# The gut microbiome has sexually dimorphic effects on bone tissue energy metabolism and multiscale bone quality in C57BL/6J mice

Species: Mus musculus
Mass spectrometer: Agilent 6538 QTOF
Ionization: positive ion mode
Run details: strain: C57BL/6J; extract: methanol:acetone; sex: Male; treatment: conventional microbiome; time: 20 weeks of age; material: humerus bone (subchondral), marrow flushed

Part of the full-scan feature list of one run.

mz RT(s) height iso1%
193.972 958 9.2e2 -
141.957 959 2.0e3 -
142.945 959 1.4e3 -
142.933 959 9.4e2 -
256.902 961 1.2e3 -
218.915 961 1.1e3 -
193.991 961 1.0e3 -
120.968 962 2.5e3 -
305.154 962 1.7e3 -
215.083 964 1.1e3 -
105.008 964 8.6e2 -
216.918 964 7.6e2 -
130.155 965 1.6e3 -
114.914 965 1.3e3 -
168.951 965 1.2e3 -
102.127 965 1.2e3 -
148.906 965 1.1e3 -
305.148 965 8.3e2 -
285.276 966 2.0e3 -
161.101 968 1.1e3 -
230.884 969 1.7e3 -
148.110 969 1.0e3 -
250.174 972 1.4e3 -
116.992 972 1.1e3 -
166.128 972 1.1e3 -
108.077 973 2.2e3 -
120.078 973 1.6e3 -
270.912 973 1.4e3 -
425.210 973 1.2e3 -
201.883 973 9.2e2 -
217.103 974 4.1e3 -
114.955 974 1.6e3 -
160.176 974 1.5e3 -
158.959 976 1.4e3 -
126.961 976 1.3e3 -
295.188 976 1.2e3 -
214.136 976 1.1e3 -
277.210 976 9.9e2 -
138.101 977 5.2e3 -
105.068 979 1.1e3 -
267.113 979 9.8e2 -
239.234 980 1.4e3 -
102.937 980 1.3e3 -
110.056 980 1.2e3 -
120.949 980 1.1e3 -
124.152 980 9.4e2 -
123.962 981 2.5e3 -
161.977 981 1.6e3 -
148.110 983 1.4e3 -
212.140 983 1.4e3 -
297.164 983 1.3e3 -
300.910 983 9.3e2 -
100.074 984 1.4e3 -
123.135 984 1.1e3 -
217.097 985 3.6e3 -
137.102 987 2.1e3 -
240.953 987 2.1e3 -
142.970 988 2.9e3 -
226.901 988 1.9e3 -
132.899 988 1.8e3 -
288.918 988 1.5e3 -
158.972 988 1.5e3 -
132.063 989 2.1e3 -
381.291 989 1.4e3 -
218.915 989 1.2e3 -
178.024 991 1.0e3 -
126.997 992 1.2e3 -
142.945 992 1.0e3 -
294.896 994 2.4e3 -
301.134 994 2.0e3 -
120.949 994 1.1e3 -
276.886 994 1.0e3 -
250.174 994 8.9e2 -
285.276 996 2.4e3 -
220.932 996 1.8e3 -
137.106 998 2.5e3 -
243.936 998 1.1e3 -
114.088 998 1.0e3 -
134.093 999 1.5e3 -
205.905 999 1.4e3 -
132.899 999 1.4e3 -
266.954 999 9.3e2 -
158.976 1000 1.8e3 -
201.883 1000 9.4e2 -
143.995 1002 2.3e3 -
130.982 1002 1.3e3 -
425.210 1002 1.2e3 -
193.972 1002 1.1e3 -
142.974 1003 3.6e3 -
140.915 1003 1.1e3 -
184.883 1004 1.6e3 -
200.901 1006 1.1e3 -
111.943 1007 1.9e3 -
128.948 1007 1.6e3 -
300.910 1007 9.8e2 -
138.961 1009 1.2e3 -
110.974 1009 1.2e3 -
150.123 1010 1.8e3 -
149.042 1010 9.0e2 -
305.239 1010 8.6e2 -
158.959 1011 1.6e3 -
100.074 1011 1.3e3 -
276.886 1011 1.1e3 -
118.991 1011 9.7e2 -
138.101 1013 4.1e3 -
381.291 1013 1.3e3 -
116.988 1013 1.2e3 -
267.113 1013 1.1e3 -
217.097 1017 4.1e3 -
285.276 1017 2.1e3 -
130.155 1018 1.2e3 -
148.906 1018 1.1e3 -
178.024 1018 1.0e3 -
204.884 1018 1.0e3 -
305.154 1019 1.4e3 -
134.940 1019 1.2e3 -
123.135 1019 9.0e2 -
134.988 1021 1.2e3 -
152.115 1021 9.2e2 -
244.915 1022 3.6e3 -
108.077 1022 1.8e3 -
195.909 1022 1.6e3 -
124.959 1024 2.7e3 -
126.965 1024 1.8e3 -
1543.940 1024 8.8e2 -
285.271 1025 2.5e3 -
126.997 1025 1.2e3 -
110.056 1025 1.1e3 -
164.925 1028 1.2e3 -
120.078 1029 1.4e3 -
305.148 1029 1.1e3 -
102.123 1029 1.0e3 -
176.986 1029 9.9e2 -
231.905 1030 1.5e3 -
132.099 1030 1.4e3 -
120.968 1032 4.5e3 -
266.954 1032 1.1e3 -
342.231 1032 1.0e3 -
269.129 1032 9.9e2 -
120.949 1033 1.6e3 -
126.961 1034 1.8e3 -
130.978 1036 1.3e3 -
134.988 1037 9.1e2 -
285.276 1038 2.1e3 -
142.945 1038 1.7e3 -
301.134 1040 1.8e3 -
205.905 1040 1.8e3 -
276.886 1041 9.2e2 -
124.036 1043 1.4e3 -
289.119 1043 1.2e3 -
215.083 1043 1.1e3 -
110.067 1044 1.7e3 -
198.909 1044 1.6e3 -
1521.954 1044 1.2e3 -
295.188 1044 1.0e3 -
105.008 1047 9.5e2 -
138.097 1048 3.6e3 -
158.972 1048 2.4e3 -
149.042 1049 1.3e3 -
217.103 1051 4.2e3 -
133.004 1051 1.8e3 -
156.957 1051 1.5e3 -
120.078 1051 1.4e3 -
111.011 1051 1.1e3 -
108.961 1052 2.8e3 -
168.951 1052 2.7e3 -
114.914 1052 1.7e3 -
126.062 1052 1.6e3 -
100.074 1052 1.3e3 -
147.028 1053 3.5e3 -
425.210 1053 1.2e3 -
220.932 1056 2.2e3 -
137.106 1056 1.6e3 -
134.891 1056 1.5e3 -
111.965 1056 1.4e3 -
201.883 1056 1.3e3 -
100.939 1058 2.6e3 -
143.995 1058 1.6e3 -
148.991 1058 1.3e3 -
160.176 1058 1.2e3 -
231.249 1058 1.2e3 -
369.345 1058 1.1e3 -
130.982 1059 2.0e3 -
301.140 1059 1.7e3 -
226.906 1059 1.3e3 -
141.953 1060 4.8e3 -
138.101 1060 3.3e3 -
150.933 1060 1.6e3 -
243.936 1060 1.6e3 -
132.099 1060 1.2e3 -
193.972 1060 1.1e3 -
140.915 1062 1.1e3 -
178.024 1064 1.3e3 -
130.155 1064 1.2e3 -
204.889 1064 9.9e2 -
231.905 1066 1.6e3 -
381.291 1066 1.5e3 -
295.188 1067 1.0e3 -
114.088 1067 9.8e2 -
226.901 1068 1.9e3 -
